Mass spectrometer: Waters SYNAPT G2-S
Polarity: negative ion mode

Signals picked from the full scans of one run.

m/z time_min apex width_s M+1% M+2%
451.267 7.29 5.3e2 22 - -
437.250 7.29 4.7e2 8 - -
329.155 7.29 4.5e2 7 - -
220.136 7.29 4.0e2 11 - -
541.085 7.31 1.5e3 59 - -
235.101 7.31 1.2e3 12 - -
602.223 7.31 8.3e2 26 - -
329.093 7.31 7.8e2 20 - -
599.196 7.31 7.3e2 27 - -
294.135 7.31 6.6e2 8 - -
466.245 7.31 6.4e2 9 - -
192.103 7.31 5.1e2 19 - -
409.256 7.32 1.1e3 65 - -
453.282 7.32 9.9e2 23 - -
295.608 7.32 8.8e2 92 - -
203.156 7.32 5.7e2 11 - -
550.243 7.32 5.4e2 20 - -
505.201 7.32 5.4e2 14 - -
337.040 7.32 5.3e2 8 - -
313.119 7.35 1.1e3 10 - -
601.216 7.35 1.0e3 26 - -
206.083 7.35 6.0e2 14 - -
247.090 7.35 5.7e2 11 - -
589.039 7.35 5.2e2 16 - -
309.131 7.37 1.6e3 68 - -
99.009 7.37 1.2e3 6 - -
487.733 7.37 6.3e2 4 - -
326.204 7.37 5.6e2 9 - -
481.281 7.37 4.6e2 14 - -
457.067 7.37 4.0e2 22 - -
351.181 7.39 7.7e2 56 - -
318.095 7.39 6.5e2 50 - -
476.246 7.39 6.2e2 12 - -
157.087 7.39 5.7e2 8 - -
280.984 7.39 5.5e2 22 - -
271.228 7.39 4.3e2 8 - -
460.087 7.39 4.2e2 9 - -
399.094 7.40 1.2e3 37 - -
349.204 7.40 7.0e2 19 - -
526.245 7.40 6.8e2 9 - -
529.265 7.40 5.1e2 11 - -
683.219 7.40 4.6e2 11 - -
249.112 7.40 4.4e2 10 - -
329.235 7.42 8.5e2 13 - -
232.059 7.42 8.3e2 65 - -
936.479 7.42 7.2e2 19 - -
258.916 7.42 6.2e2 72 - -
403.095 7.42 6.0e2 15 - -
398.866 7.44 1.0e3 46 - -
291.162 7.44 9.2e2 42 - -
236.129 7.44 8.5e2 22 - -
238.932 7.44 6.7e2 73 - -
272.194 7.44 6.6e2 62 - -
582.878 7.44 6.3e2 30 - -
338.127 7.44 6.1e2 26 - -
292.890 7.44 5.0e2 5 - -
575.024 7.44 4.5e2 8 - -
286.127 7.46 1.6e3 56 - -
307.156 7.46 8.0e2 45 - -
481.312 7.46 7.6e2 56 - -
339.142 7.46 6.6e2 13 - -
393.191 7.46 6.1e2 19 - -
148.900 7.46 6.0e2 32 - -
102.957 7.46 5.9e2 65 - -
233.073 7.46 5.7e2 6 - -
470.256 7.47 1.0e3 11 - -
258.096 7.47 9.4e2 18 - -
404.147 7.47 6.8e2 18 - -
602.230 7.47 5.9e2 22 - -
336.182 7.47 5.5e2 10 - -
239.902 7.47 4.9e2 13 - -
225.150 7.49 1.3e3 5 - -
286.603 7.49 1.2e3 20 - -
439.192 7.49 1.1e3 5 - -
381.151 7.49 7.9e2 11 - -
292.156 7.49 7.4e2 44 - -
615.232 7.49 7.4e2 36 - -
218.987 7.49 6.4e2 8 - -
341.093 7.49 6.1e2 14 - -
477.245 7.49 5.5e2 19 - -
465.282 7.49 4.8e2 16 - -
293.140 7.51 1.2e3 31 - -
426.291 7.51 1.1e3 52 - -
479.259 7.51 1.1e3 48 - -
517.227 7.51 1.1e3 8 - -
403.234 7.51 9.4e2 7 - -
547.246 7.51 8.7e2 32 - -
234.114 7.51 7.8e2 87 - -
314.165 7.51 7.3e2 24 - -
319.196 7.51 7.1e2 13 - -
306.171 7.51 6.1e2 32 - -
294.137 7.51 4.4e2 10 - -
261.134 7.54 1.5e3 5 - -
329.122 7.54 1.0e3 6 - -
301.074 7.54 8.9e2 90 - -
292.134 7.54 8.3e2 31 - -
348.182 7.54 5.7e2 10 - -
267.159 7.55 6.5e2 22 - -
306.919 7.55 6.1e2 27 - -
663.043 7.55 5.9e2 25 - -
